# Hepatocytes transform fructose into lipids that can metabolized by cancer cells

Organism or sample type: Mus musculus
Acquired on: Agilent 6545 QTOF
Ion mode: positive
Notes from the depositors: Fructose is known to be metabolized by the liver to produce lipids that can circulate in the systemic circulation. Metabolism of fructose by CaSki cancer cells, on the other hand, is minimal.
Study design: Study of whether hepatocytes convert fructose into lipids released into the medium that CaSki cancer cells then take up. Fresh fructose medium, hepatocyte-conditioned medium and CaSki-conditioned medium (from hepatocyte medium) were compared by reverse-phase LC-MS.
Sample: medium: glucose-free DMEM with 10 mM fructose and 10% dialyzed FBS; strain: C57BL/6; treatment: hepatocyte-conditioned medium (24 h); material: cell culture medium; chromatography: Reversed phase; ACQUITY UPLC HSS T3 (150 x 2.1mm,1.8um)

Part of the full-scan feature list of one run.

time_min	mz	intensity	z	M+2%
12.70	1095.2	3.4e2	-	-
12.71	224.9	4.5e2	-	-
12.71	716.4	3.0e2	-	-
12.72	236.9	4.8e2	-	-
12.72	266.2	3.7e2	-	-
12.73	276.3	3.0e2	-	-
12.74	641.6	3.1e2	-	-
12.75	748.7	3.6e2	-	-
12.75	672.4	2.9e2	-	-
12.76	649.7	4.7e2	-	-
12.76	836.8	3.8e2	-	-
12.76	456.8	3.7e2	-	-
12.80	377.3	3.8e2	-	-
12.80	640.5	2.8e2	-	-
12.80	553.5	5.3e2	-	-
12.80	621.6	4.7e2	-	-
12.80	163.1	4.5e2	-	-
12.80	514.3	2.9e2	-	-
12.80	654.8	2.8e2	-	-
12.82	617.6	3.4e2	-	-
12.83	163.1	4.4e2	-	-
12.83	153.1	4.1e2	-	-
12.83	632.8	2.8e2	-	-
12.84	315.2	4.5e2	-	-
12.85	616.5	4.3e2	-	-
12.85	269.3	3.0e2	-	-
12.85	195.2	3.4e2	-	-
12.85	440.4	2.9e2	-	-
12.90	792.8	4.2e2	-	-
12.92	892.5	3.6e2	-	-
12.93	660.8	5.6e2	-	-
12.93	484.4	3.4e2	-	-
12.95	880.7	3.2e2	-	-
12.97	290.3	3.6e2	-	-
12.99	792.8	3.5e2	-	-
13.00	434.8	3.2e2	-	-
13.01	441.3	3.6e2	-	-
13.01	527.4	3.3e2	-	-
13.02	704.5	2.7e2	-	-
13.02	748.5	2.6e2	-	-
13.03	836.7	3.1e2	-	-
13.04	796.6	3.0e2	-	-
13.07	702.2	4.6e2	-	-
13.14	770.8	3.3e2	-	-
13.15	792.8	4.1e2	-	-
13.16	892.5	3.8e2	-	-
13.19	212.2	4.0e2	-	-
13.19	660.8	5.4e2	-	-
13.20	198.2	4.0e2	-	-
13.21	254.2	4.0e2	-	-
13.21	170.2	3.7e2	-	-
13.22	434.8	3.8e2	-	-
13.22	240.2	3.7e2	-	-
13.22	226.2	3.4e2	-	-
13.22	880.7	3.4e2	-	-
13.23	456.8	4.1e2	-	-
13.23	303.3	3.6e2	-	-
13.23	184.2	3.2e2	-	-
13.24	620.6	5.6e2	-	-
13.24	534.5	3.2e2	-	-
13.24	704.5	2.5e2	-	-
13.27	625.4	5.0e2	-	-
13.29	669.4	4.6e2	-	-
13.30	726.5	5.3e2	-	-
13.31	892.5	3.6e2	-	-
13.31	507.4	3.4e2	-	-
13.32	484.4	3.6e2	-	-
13.32	626.4	2.6e2	-	-
13.33	836.8	2.7e2	-	-
13.36	412.9	2.8e2	-	-
13.36	236.9	2.8e2	-	-
13.38	224.9	4.2e2	-	-
13.38	814.8	3.6e2	-	-
13.38	792.8	2.6e2	-	-
13.42	716.4	4.0e2	-	-
13.42	760.5	4.0e2	-	-
13.42	660.5	4.0e2	-	-
13.42	520.4	3.8e2	-	-
13.43	752.6	4.3e2	-	-
13.45	456.8	3.9e2	-	-
13.47	528.4	3.3e2	-	-
13.47	434.8	3.2e2	-	-
13.49	420.4	3.4e2	-	-
13.52	425.4	5.2e2	-	-
13.54	507.4	4.3e2	-	-
13.54	374.9	3.9e2	-	-
13.54	704.5	3.5e2	-	-
13.55	520.4	3.3e2	-	-
13.56	892.5	3.0e2	-	-
13.61	484.4	2.7e2	-	-
13.63	660.8	5.5e2	-	-
13.63	412.9	3.3e2	-	-
13.65	572.4	4.0e2	-	-
13.66	682.8	5.0e2	-	-
13.67	704.5	3.8e2	-	-
13.68	374.9	4.5e2	-	-
13.71	848.5	4.1e2	-	-
13.73	236.9	3.4e2	-	-
13.77	716.4	3.1e2	-	-
13.79	616.5	4.6e2	-	-
